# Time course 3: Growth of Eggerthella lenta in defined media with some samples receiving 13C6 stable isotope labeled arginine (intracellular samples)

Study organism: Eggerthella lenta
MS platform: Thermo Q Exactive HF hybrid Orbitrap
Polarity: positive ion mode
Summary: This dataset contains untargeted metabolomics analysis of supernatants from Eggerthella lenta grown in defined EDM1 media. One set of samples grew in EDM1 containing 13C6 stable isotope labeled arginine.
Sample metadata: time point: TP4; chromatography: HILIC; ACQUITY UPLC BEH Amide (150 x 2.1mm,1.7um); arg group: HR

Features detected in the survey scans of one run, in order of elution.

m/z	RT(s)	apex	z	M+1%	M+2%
185.165	286	6.9e4	-	-	-
71.971	286	5.1e4	-	-	-
313.929	286	4.8e4	-	-	-
146.097	286	4.5e4	-	-	-
322.286	286	6.7e4	-	-	-
165.114	286	4.5e4	-	-	-
254.223	286	4.5e4	-	-	-
145.170	287	4.7e4	-	-	-
336.803	287	4.4e4	-	-	-
185.147	288	4.9e4	-	-	-
93.040	288	4.4e4	-	-	-
419.775	289	1.1e5	-	-	-
214.115	289	1.0e5	-	-	-
215.104	289	8.6e4	-	-	-
168.096	289	8.4e4	-	-	-
407.824	289	6.6e4	-	-	-
141.991	289	6.2e4	-	-	-
143.959	289	7.6e5	-	-	-
140.996	289	4.4e5	-	-	-
286.892	289	3.1e5	-	-	-
137.046	289	2.8e5	-	-	-
167.093	289	2.5e5	-	-	-
96.972	289	2.4e5	-	-	-
141.953	289	2.2e5	-	-	-
182.976	289	2.2e5	-	-	-
291.885	289	1.6e5	-	-	-
327.919	289	1.4e5	-	-	-
114.964	289	1.0e5	-	-	-
155.118	289	8.4e4	-	-	-
306.228	289	6.6e4	-	-	-
106.050	289	6.2e4	-	-	-
168.920	289	4.8e4	-	-	-
201.976	289	4.7e4	-	-	-
104.071	290	1.8e5	-	-	-
214.060	290	1.0e5	-	-	-
198.196	290	8.5e4	-	-	-
206.139	290	8.0e4	-	-	-
138.049	290	6.5e4	-	-	-
214.138	290	6.5e4	-	-	-
200.074	290	5.7e4	-	-	-
214.150	290	2.0e5	-	-	-
271.115	291	3.2e5	1	28	-
270.111	292	7.7e5	-	-	-
99.014	292	9.2e4	-	-	-
197.168	292	8.4e4	-	-	-
214.052	292	7.7e4	-	-	-
218.212	292	2.3e5	-	-	-
214.067	292	2.2e5	-	-	-
115.964	292	6.9e4	-	-	-
97.965	292	5.6e4	-	-	-
369.033	292	5.3e4	-	-	-
143.154	292	4.5e4	-	-	-
137.066	292	4.4e4	-	-	-
198.177	293	2.6e5	-	-	-
196.162	293	2.1e5	-	-	-
60.058	293	8.1e4	-	-	-
371.327	293	7.2e4	-	-	-
228.233	293	5.9e4	-	-	-
128.951	294	3.2e5	-	-	-
100.932	294	2.8e5	-	-	-
154.990	294	2.3e5	-	-	-
464.723	294	9.8e4	-	-	-
348.238	294	7.5e4	-	-	-
165.114	294	6.3e4	-	-	-
137.999	294	5.0e4	-	-	-
145.980	294	4.9e4	-	-	-
318.793	294	2.0e5	-	-	-
405.825	294	8.9e4	-	-	-
233.122	294	5.5e4	-	-	-
125.108	295	5.4e5	-	-	-
144.081	295	1.5e5	-	-	-
116.144	295	1.2e5	-	-	-
198.196	295	8.1e4	-	-	-
366.798	295	6.6e4	-	-	-
140.967	295	6.5e4	-	-	-
224.989	295	6.2e4	-	-	-
214.044	295	5.8e4	-	-	-
73.084	295	5.6e4	-	-	-
355.877	295	5.6e4	-	-	-
151.097	295	5.1e4	-	-	-
97.973	295	4.9e4	-	-	-
143.981	295	4.9e4	-	-	-
140.127	295	4.8e4	-	-	-
102.091	295	3.5e5	-	-	-
198.177	295	3.0e5	-	-	-
99.014	295	1.3e5	-	-	-
99.092	295	1.2e5	-	-	-
196.153	295	1.1e5	-	-	-
183.030	295	7.2e4	-	-	-
357.824	295	6.6e4	-	-	-
183.002	295	6.5e4	-	-	-
144.989	295	6.2e4	-	-	-
84.081	296	2.1e5	-	-	-
110.522	297	9.6e4	-	-	-
214.119	297	1.2e5	-	-	-
156.102	297	4.7e4	-	-	-
83.086	298	2.8e5	-	-	-
90.091	298	6.3e4	-	-	-
269.223	298	4.9e4	-	-	-
316.797	298	4.7e4	-	-	-
99.013	298	9.7e4	-	-	-
109.023	298	6.3e4	-	-	-
214.126	298	5.8e4	-	-	-
640.797	298	4.4e4	-	-	-
142.000	298	4.4e4	-	-	-
141.952	299	2.3e5	-	-	-
583.377	299	5.3e4	-	-	-
89.507	299	2.7e5	-	-	-
77.999	299	9.6e4	-	-	-
667.213	299	6.1e4	-	-	-
300.202	299	5.6e4	-	-	-
214.137	299	5.5e4	-	-	-
432.823	299	5.4e4	-	-	-
143.959	300	5.2e5	-	-	-
182.977	300	1.9e5	-	-	-
303.174	300	1.2e5	-	-	-
115.964	300	6.7e4	-	-	-
505.750	300	5.9e4	-	-	-
640.596	300	5.3e4	-	-	-
237.232	300	5.2e4	-	-	-
103.131	300	4.7e4	-	-	-
200.074	300	4.6e4	-	-	-
196.049	300	4.5e4	-	-	-
438.379	300	4.5e4	-	-	-
343.296	300	2.0e5	1	25	-
196.180	300	2.0e5	-	-	-
97.076	300	8.6e4	-	-	-
182.969	300	5.4e4	-	-	-
371.316	300	4.9e4	-	-	-
80.050	300	4.3e4	-	-	-
75.100	301	4.8e5	-	-	-
73.076	301	3.1e5	-	-	-
214.112	301	2.8e5	-	-	-
87.004	301	1.1e5	-	-	-
158.024	301	9.3e4	-	-	-
209.946	301	7.9e4	-	-	-
60.081	301	7.1e4	-	-	-
196.188	301	6.5e4	-	-	-
141.991	301	6.3e4	-	-	-
132.066	301	5.2e4	-	-	-
97.973	301	4.7e4	-	-	-
97.514	302	1.7e5	-	-	-
693.430	302	5.5e4	-	-	-
658.207	302	5.0e4	-	-	-
135.121	302	4.8e4	-	-	-
693.629	302	4.5e4	-	-	-
214.031	302	3.2e5	-	-	-
61.011	302	1.6e5	-	-	-
196.184	302	9.7e4	-	-	-
140.967	302	5.9e4	-	-	-
209.092	302	5.0e4	-	-	-
195.186	302	4.8e4	-	-	-
104.107	303	7.4e5	-	-	-
196.160	303	2.6e5	-	-	-
91.113	303	2.1e5	-	-	-
214.143	303	1.8e5	-	-	-
146.027	303	1.2e5	-	-	-
197.168	303	8.9e4	-	-	-
213.207	303	6.9e4	-	-	-
196.120	303	6.8e4	-	-	-
141.970	303	6.6e4	-	-	-
389.254	303	6.5e4	-	-	-
231.103	303	5.8e4	-	-	-
214.211	303	4.8e4	-	-	-
214.042	303	4.8e4	-	-	-
139.087	303	4.7e4	-	-	-
214.071	303	3.3e5	-	-	-
218.175	303	1.6e5	-	-	-
163.991	303	1.2e5	-	-	-
97.965	303	5.1e4	-	-	-
334.223	304	5.9e5	1	17	-
105.045	304	1.8e5	-	-	-
175.119	304	8.1e4	-	-	-
702.234	304	5.2e4	-	-	-
112.967	304	5.1e4	-	-	-
693.228	304	4.6e4	-	-	-
226.145	304	1.0e5	-	-	-
184.540	304	8.9e4	-	-	-
213.974	304	5.9e4	-	-	-
314.014	304	4.9e4	-	-	-
134.111	305	6.5e5	-	-	-
214.150	305	2.8e5	-	-	-
130.098	305	1.7e5	-	-	-
99.014	305	1.5e5	-	-	-
260.151	305	7.4e4	-	-	-
214.047	305	7.2e4	-	-	-
102.085	305	7.2e4	-	-	-
140.967	305	7.1e4	-	-	-
404.816	305	4.5e4	-	-	-
198.177	305	2.9e5	-	-	-
246.206	305	1.8e5	-	-	-
98.014	305	8.2e4	-	-	-
246.243	305	6.4e4	-	-	-
214.204	305	5.6e4	-	-	-
179.064	305	4.4e4	-	-	-
142.004	306	2.1e5	-	-	-
214.060	306	9.5e4	-	-	-
122.964	306	5.9e4	-	-	-
77.039	307	6.9e5	-	-	-
60.058	307	1.1e5	-	-	-
164.128	307	5.2e4	-	-	-
214.055	307	8.9e4	-	-	-
462.147	307	5.2e4	-	-	-
94.065	307	4.8e4	-	-	-
214.146	308	3.1e5	1	14	-
624.720	308	5.5e4	3	145	-
106.050	308	4.5e4	-	-	-
646.902	308	4.4e4	-	-	-
196.181	308	2.4e5	-	-	-
215.104	308	1.2e5	-	-	-
218.091	308	4.6e4	-	-	-
90.055	309	4.2e5	-	-	-
197.168	309	8.8e4	-	-	-
140.967	309	6.3e4	-	-	-
223.054	309	4.9e4	-	-	-
196.159	309	2.4e5	-	-	-
141.953	309	1.7e5	-	-	-
135.102	309	4.6e4	-	-	-
77.039	310	6.5e5	-	-	-
473.341	310	6.4e4	-	-	-
159.027	310	5.8e4	-	-	-
639.565	310	5.3e4	-	-	-
432.823	310	5.0e4	-	-	-
141.970	310	4.9e4	-	-	-
92.037	311	4.9e5	1	7	-
99.014	311	1.4e5	-	-	-
80.050	312	4.3e4	-	-	-
213.207	312	8.8e4	-	-	-
213.197	312	6.6e4	-	-	-
228.232	312	5.8e4	-	-	-
73.065	313	3.2e5	-	-	-
120.104	313	1.8e5	-	-	-
83.060	313	1.4e5	-	-	-
214.978	313	8.8e4	-	-	-
217.098	313	7.6e4	-	-	-
277.860	313	5.8e4	-	-	-
129.066	313	5.3e4	-	-	-
112.018	313	4.6e4	-	-	-
77.039	313	7.3e5	1	8	-
73.076	313	2.8e5	-	-	-
198.177	313	2.5e5	-	-	-
214.972	313	1.8e5	-	-	-
213.213	313	1.7e5	-	-	-
74.094	313	7.5e4	-	-	-
240.207	313	5.0e4	-	-	-
141.102	313	4.7e4	-	-	-
126.103	313	4.5e4	-	-	-
102.091	314	5.6e5	1	8	-
143.959	314	3.7e5	-	-	-
77.037	314	9.2e4	-	-	-
156.102	314	5.4e4	-	-	-
256.101	314	4.5e4	-	-	-
196.181	314	2.2e5	-	-	-
117.102	314	1.0e5	-	-	-
197.168	314	8.5e4	-	-	-
234.115	314	7.0e4	-	-	-
106.050	314	4.5e4	-	-	-
128.118	315	1.8e5	-	-	-
215.105	315	1.1e5	-	-	-
231.130	315	6.4e4	-	-	-
208.170	315	4.7e4	-	-	-
198.177	316	2.7e5	-	-	-
130.050	316	1.0e5	-	-	-
214.119	316	8.8e4	-	-	-
196.220	316	7.4e4	-	-	-
78.042	316	5.6e4	-	-	-
320.207	317	1.8e5	-	-	-
246.206	317	9.0e4	-	-	-
214.109	318	3.4e5	-	-	-
183.985	318	1.3e5	-	-	-
246.171	318	9.8e4	-	-	-
214.122	318	9.7e4	-	-	-
148.097	318	1.6e5	-	-	-
196.187	318	6.6e4	-	-	-
276.127	318	6.0e4	-	-	-
110.020	319	6.9e5	-	-	-
197.168	319	8.7e4	-	-	-
214.071	319	4.0e5	-	-	-
214.112	319	2.8e5	-	-	-
196.184	319	8.5e4	-	-	-
198.160	319	7.2e4	-	-	-
72.937	320	4.7e5	-	-	-
214.035	321	2.6e5	-	-	-
214.063	321	1.3e5	-	-	-
141.954	321	1.1e5	-	-	-
214.150	322	2.4e5	-	-	-
214.060	322	1.2e5	-	-	-
196.156	322	8.9e4	-	-	-
97.040	322	4.8e4	-	-	-
126.103	322	4.7e4	-	-	-
77.039	322	6.2e5	-	-	-
302.196	322	3.4e5	1	10	-
143.959	322	3.2e5	-	-	-
214.032	322	3.1e5	1	12	-
128.951	322	1.7e5	-	-	-
133.032	322	4.8e4	-	-	-
184.145	322	4.6e4	-	-	-
195.186	322	4.4e4	-	-	-
188.129	322	4.3e4	-	-	-
214.144	323	1.8e5	-	-	-
100.932	323	1.6e5	-	-	-
196.119	323	7.6e4	-	-	-
106.050	323	5.0e4	-	-	-
215.105	323	1.1e5	-	-	-
127.087	323	6.0e4	-	-	-
152.048	324	9.8e4	-	-	-
98.984	324	8.0e4	-	-	-
197.168	324	7.5e4	-	-	-
101.096	324	7.0e4	-	-	-
209.946	324	5.1e4	-	-	-
96.081	324	4.6e4	-	-	-
293.191	325	2.6e5	2	30	-
214.028	325	1.6e5	-	-	-
194.118	325	5.1e4	-	-	-
127.073	325	2.0e5	-	-	-
214.125	325	8.3e4	-	-	-
214.139	325	6.9e4	-	-	-
214.044	325	5.8e4	-	-	-
214.035	326	2.3e5	-	-	-
226.090	326	6.2e4	-	-	-
214.202	326	5.1e4	-	-	-
128.118	327	1.7e5	-	-	-
141.969	327	4.7e4	-	-	-
77.039	328	6.5e5	-	-	-
213.212	328	1.6e5	-	-	-
214.973	328	1.5e5	-	-	-
208.182	328	7.8e4	-	-	-
392.247	328	7.2e4	-	-	-
584.357	328	7.1e4	-	-	-
371.316	328	5.0e4	-	-	-
300.127	328	4.9e4	-	-	-
126.055	328	4.3e4	-	-	-
99.055	328	5.0e4	-	-	-
196.162	329	2.3e5	-	-	-
134.081	329	2.0e5	1	16	-
198.174	329	7.4e4	-	-	-
179.064	329	4.5e4	-	-	-
76.076	329	3.1e5	-	-	-
150.058	329	1.4e5	-	-	-
114.066	330	1.7e5	-	-	-
214.061	330	6.8e4	-	-	-
209.092	330	5.1e4	-	-	-
111.968	331	1.4e5	-	-	-
143.118	331	5.6e4	-	-	-
130.159	331	1.4e5	-	-	-
158.024	331	1.4e5	-	-	-
271.178	331	1.3e5	-	-	-
214.040	331	4.9e4	-	-	-
214.209	331	4.4e4	-	-	-
60.064	332	3.5e5	-	-	-
73.065	332	2.4e5	-	-	-
214.144	332	2.4e5	-	-	-
293.191	332	2.4e5	-	-	-
141.952	332	1.1e5	-	-	-
99.014	332	1.1e5	-	-	-
197.168	332	8.7e4	-	-	-
585.376	332	8.2e4	-	-	-
158.081	332	7.6e4	-	-	-
237.160	332	6.3e4	-	-	-
233.122	332	5.9e4	-	-	-
158.020	332	4.9e4	-	-	-
198.181	332	1.8e5	-	-	-
98.097	332	1.3e5	-	-	-
141.953	332	9.3e4	-	-	-
306.191	332	9.1e4	-	-	-
182.165	332	5.3e4	-	-	-
218.091	333	5.2e4	-	-	-
77.039	333	7.5e5	-	-	-
215.104	333	1.3e5	-	-	-
129.102	333	1.1e5	-	-	-
198.195	333	9.3e4	-	-	-
214.127	333	9.0e4	-	-	-
190.123	333	6.4e4	-	-	-
239.150	333	5.4e4	-	-	-
158.035	333	4.6e4	-	-	-
148.043	334	1.9e5	-	-	-
196.218	334	5.3e4	-	-	-
241.228	334	5.0e4	-	-	-
90.091	335	2.4e5	-	-	-
196.162	335	2.2e5	-	-	-
434.781	335	1.7e5	-	-	-
214.116	335	1.6e5	-	-	-
210.125	335	4.8e4	-	-	-
146.118	336	3.2e5	1	12	-
343.212	336	4.6e4	-	-	-
214.070	337	3.3e5	-	-	-
76.078	337	3.3e5	-	-	-
196.153	337	8.0e4	-	-	-
271.178	337	7.5e4	-	-	-
60.045	338	5.5e5	-	-	-
214.041	338	6.1e4	-	-	-
199.181	339	7.3e5	1	9	-
77.039	339	6.3e5	-	-	-
60.064	339	3.4e5	-	-	-
163.098	339	1.3e5	-	-	-
412.767	339	7.2e4	2	65	-
103.087	339	4.7e4	-	-	-
135.114	340	7.7e5	-	-	-
198.177	340	2.8e5	-	-	-
60.058	340	1.4e5	-	-	-
